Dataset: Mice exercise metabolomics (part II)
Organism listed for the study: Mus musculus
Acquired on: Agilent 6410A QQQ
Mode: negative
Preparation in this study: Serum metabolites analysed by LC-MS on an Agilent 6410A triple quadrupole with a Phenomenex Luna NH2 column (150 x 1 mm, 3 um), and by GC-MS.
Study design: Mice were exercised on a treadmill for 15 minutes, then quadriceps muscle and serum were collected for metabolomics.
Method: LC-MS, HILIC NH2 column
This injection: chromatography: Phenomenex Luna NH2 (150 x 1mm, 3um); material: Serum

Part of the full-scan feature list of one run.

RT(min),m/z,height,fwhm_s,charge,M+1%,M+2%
30.95,345.093,9.5e2,40,-,-,-
30.95,280.988,8.0e2,15,-,-,-
30.97,263.056,1.1e3,8,-,-,-
30.99,259.924,7.3e2,64,-,-,-
30.99,285.049,6.9e2,10,-,-,-
31.00,198.958,7.5e2,31,-,-,-
31.02,330.922,1.9e3,95,-,-,-
31.02,248.046,1.8e3,42,-,-,-
31.02,389.022,7.5e2,23,-,-,-
31.04,134.896,1.7e3,22,-,-,-
31.04,364.892,1.2e3,25,-,-,-
31.05,336.901,2.0e3,99,-,-,-
31.05,177.044,1.2e3,23,-,-,-
31.05,214.916,9.1e2,27,-,-,-
31.05,880.024,6.8e2,94,-,-,-
31.07,330.086,6.6e2,27,-,-,-
31.07,198.955,6.6e2,14,-,-,-
31.09,162.843,1.0e3,45,-,-,-
31.09,326.028,7.6e2,11,-,-,-
31.09,594.965,6.7e2,126,-,-,-
31.10,265.152,1.4e3,14,-,-,-
31.10,235.183,1.1e3,18,-,-,-
31.10,341.037,6.5e2,42,-,-,-
31.10,352.863,6.5e2,6,-,-,-
31.12,274.055,1.3e3,46,-,-,-
31.12,199.807,1.3e3,80,-,-,-
31.12,276.937,6.8e2,14,-,-,-
31.12,275.110,6.7e2,15,-,-,-
31.12,365.033,6.5e2,14,-,-,-
31.14,193.060,1.8e3,6,-,-,-
31.15,314.910,1.1e3,24,-,-,-
31.17,310.906,8.4e2,15,-,-,-
31.19,235.187,1.1e3,8,-,-,-
31.19,287.917,1.1e3,10,-,-,-
31.19,292.897,8.7e2,13,-,-,-
31.19,644.960,8.6e2,11,-,-,-
31.22,356.998,7.5e2,52,-,-,-
31.22,311.916,7.1e2,13,-,-,-
31.24,241.221,8.6e2,6,-,-,-
31.24,330.972,8.5e2,12,-,-,-
31.24,327.017,7.3e2,9,-,-,-
31.25,194.910,2.0e3,11,-,-,-
31.25,339.035,1.5e3,36,-,-,-
31.25,417.075,1.4e3,73,-,-,-
31.25,209.071,1.1e3,14,-,-,-
31.25,329.094,8.8e2,45,-,-,-
31.25,174.063,6.8e2,35,-,-,-
31.27,265.151,1.4e3,10,-,-,-
31.29,250.043,6.8e2,22,-,-,-
31.30,177.045,1.2e3,5,-,-,-
31.32,293.182,6.7e2,22,-,-,-
31.34,332.917,9.0e2,56,-,-,-
31.34,190.019,7.7e2,20,-,-,-
31.35,130.995,1.1e3,23,-,-,-
31.37,121.034,8.6e2,52,-,-,-
31.39,171.142,2.0e3,43,-,-,-
31.39,292.893,8.1e2,18,-,-,-
31.39,310.902,7.0e2,9,-,-,-
31.39,365.036,6.8e2,9,-,-,-
31.40,225.083,7.6e2,21,-,-,-
31.40,280.989,7.0e2,17,-,-,-
31.42,136.940,1.2e3,39,-,-,-
31.44,287.917,1.1e3,9,-,-,-
31.44,314.909,1.0e3,12,-,-,-
31.44,129.095,9.5e2,54,-,-,-
31.44,173.961,9.2e2,31,-,-,-
31.45,327.023,8.7e2,48,-,-,-
31.45,268.905,8.6e2,9,-,-,-
31.47,241.218,7.7e2,13,-,-,-
31.47,250.038,6.9e2,9,-,-,-
31.49,326.030,9.1e2,26,-,-,-
31.49,160.844,8.2e2,37,-,-,-
31.50,331.103,7.4e2,18,-,-,-
31.52,248.049,1.2e3,7,-,-,-
31.52,195.036,8.3e2,53,-,-,-
31.52,311.913,7.5e2,54,-,-,-
31.54,141.018,7.6e2,13,-,-,-
31.55,234.006,8.9e2,48,-,-,-
31.55,284.270,8.5e2,62,-,-,-
31.55,196.908,7.8e2,16,-,-,-
31.55,310.905,7.5e2,12,-,-,-
31.55,162.841,7.4e2,23,-,-,-
31.55,211.934,7.0e2,24,-,-,-
31.57,314.908,1.0e3,20,-,-,-
31.57,271.085,7.8e2,10,-,-,-
31.62,694.957,8.5e2,124,-,-,-
31.62,329.099,7.5e2,6,-,-,-
31.62,293.178,6.8e2,12,-,-,-
31.62,350.858,6.8e2,11,-,-,-
31.64,271.089,8.2e2,38,-,-,-
31.64,136.895,7.6e2,54,-,-,-
31.64,180.994,7.5e2,22,-,-,-
31.65,263.059,1.4e3,7,-,-,-
31.65,339.038,1.3e3,47,-,-,-
31.67,329.093,9.5e2,6,-,-,-
31.67,214.916,8.2e2,32,-,-,-
31.69,230.988,1.0e3,71,-,-,-
31.69,121.032,8.2e2,30,-,-,-
31.69,250.045,7.6e2,31,-,-,-
31.70,325.023,1.5e3,44,-,-,-
31.70,272.885,1.4e3,38,-,-,-
31.70,211.066,9.6e2,47,-,-,-
31.72,265.154,1.3e3,17,-,-,-
31.72,364.891,1.2e3,6,-,-,-
31.72,241.218,8.9e2,11,-,-,-
31.74,314.911,9.7e2,21,-,-,-
31.75,275.108,6.8e2,18,-,-,-
31.77,214.920,7.9e2,7,-,-,-
31.77,121.036,7.2e2,7,-,-,-
31.77,234.008,7.0e2,6,-,-,-
31.77,162.845,6.9e2,22,-,-,-
31.79,248.049,1.2e3,14,-,-,-
31.79,199.173,1.1e3,61,-,-,-
31.79,331.105,6.5e2,22,-,-,-
31.80,310.907,7.5e2,13,-,-,-
31.82,143.110,1.7e3,34,-,-,-
31.82,233.928,1.7e3,20,-,-,-
31.82,263.056,1.6e3,53,-,-,-
31.82,256.239,1.5e3,36,-,-,-
31.82,292.895,9.4e2,42,-,-,-
31.82,241.223,7.0e2,9,-,-,-
31.82,284.272,6.5e2,17,-,-,-
31.84,171.140,2.1e3,24,-,-,-
31.85,365.034,7.1e2,8,-,-,-
31.85,326.035,6.9e2,15,-,-,-
31.87,329.097,9.2e2,8,-,-,-
31.87,276.053,7.7e2,8,-,-,-
31.87,313.913,6.9e2,16,-,-,-
31.89,197.812,1.8e3,12,-,-,-
31.89,257.930,9.9e2,18,-,-,-
31.89,345.094,9.6e2,47,-,-,-
31.89,180.990,8.0e2,9,-,-,-
31.92,289.910,6.9e2,22,-,-,-
31.94,136.940,1.4e3,19,-,-,-
31.94,271.163,8.8e2,49,-,-,-
31.94,198.958,7.1e2,23,-,-,-
31.95,129.097,8.2e2,19,-,-,-
31.95,162.840,7.4e2,32,-,-,-
31.95,234.008,6.5e2,4,-,-,-
31.97,880.020,6.6e2,39,-,-,-
31.99,248.047,1.6e3,6,-,-,-
31.99,177.043,1.2e3,56,-,-,-
31.99,1033.988,7.8e2,99,-,-,-
32.00,332.921,8.2e2,18,-,-,-
32.00,225.080,7.6e2,17,-,-,-
32.02,146.029,7.1e2,34,-,-,-
32.02,275.108,6.6e2,28,-,-,-
32.04,173.960,1.1e3,42,-,-,-
32.04,241.220,7.0e2,9,-,-,-
32.05,356.999,7.0e2,11,-,-,-
32.05,329.925,6.6e2,9,-,-,-
32.05,311.913,6.5e2,8,-,-,-
32.05,394.978,6.5e2,21,-,-,-
32.07,160.845,8.9e2,41,-,-,-
32.07,329.094,7.9e2,20,-,-,-
32.09,287.913,1.4e3,24,-,-,-
32.09,234.005,8.5e2,13,-,-,-
32.09,807.000,7.8e2,8,-,-,-
32.09,326.034,7.7e2,12,-,-,-
32.10,143.110,2.0e3,27,-,-,-
32.10,364.889,9.3e2,31,-,-,-
32.10,214.914,6.9e2,7,-,-,-
32.12,1040.039,1.4e3,78,-,-,-
32.12,311.909,6.8e2,24,-,-,-
32.12,310.902,6.7e2,23,-,-,-
32.14,115.079,1.4e3,57,-,-,-
32.14,180.992,8.4e2,28,-,-,-
32.14,430.973,6.9e2,7,-,-,-
32.14,316.065,6.9e2,14,-,-,-
32.14,396.862,6.6e2,5,-,-,-
32.15,235.182,9.4e2,8,-,-,-
32.17,234.007,9.5e2,17,-,-,-
32.19,248.046,1.7e3,19,-,-,-
32.19,274.054,1.5e3,41,-,-,-
32.19,199.805,1.2e3,6,-,-,-
32.19,121.033,8.7e2,16,-,-,-
32.19,292.891,7.9e2,17,-,-,-
32.19,341.032,6.7e2,18,-,-,-
32.20,134.897,2.0e3,90,-,-,-
32.20,744.955,1.1e3,79,-,-,-
32.20,230.988,9.7e2,12,-,-,-
32.20,327.021,8.9e2,30,-,-,-
32.20,284.268,8.8e2,18,-,-,-
32.22,225.085,7.0e2,17,-,-,-
32.24,272.883,1.4e3,14,-,-,-
32.24,235.185,1.1e3,5,-,-,-
32.24,257.926,9.5e2,61,-,-,-
32.24,356.993,8.0e2,33,-,-,-
32.24,259.925,7.7e2,9,-,-,-
32.25,339.035,1.2e3,32,-,-,-
32.25,272.887,1.1e3,9,-,-,-
32.25,313.911,6.6e2,13,-,-,-
32.27,256.239,1.7e3,40,-,-,-
32.27,136.940,9.4e2,8,-,-,-
32.27,214.917,7.3e2,13,-,-,-
32.29,280.987,7.8e2,17,-,-,-
32.30,162.843,6.7e2,6,-,-,-
32.32,195.813,1.8e3,35,-,-,-
32.32,314.907,1.2e3,31,-,-,-
32.32,330.083,8.8e2,30,-,-,-
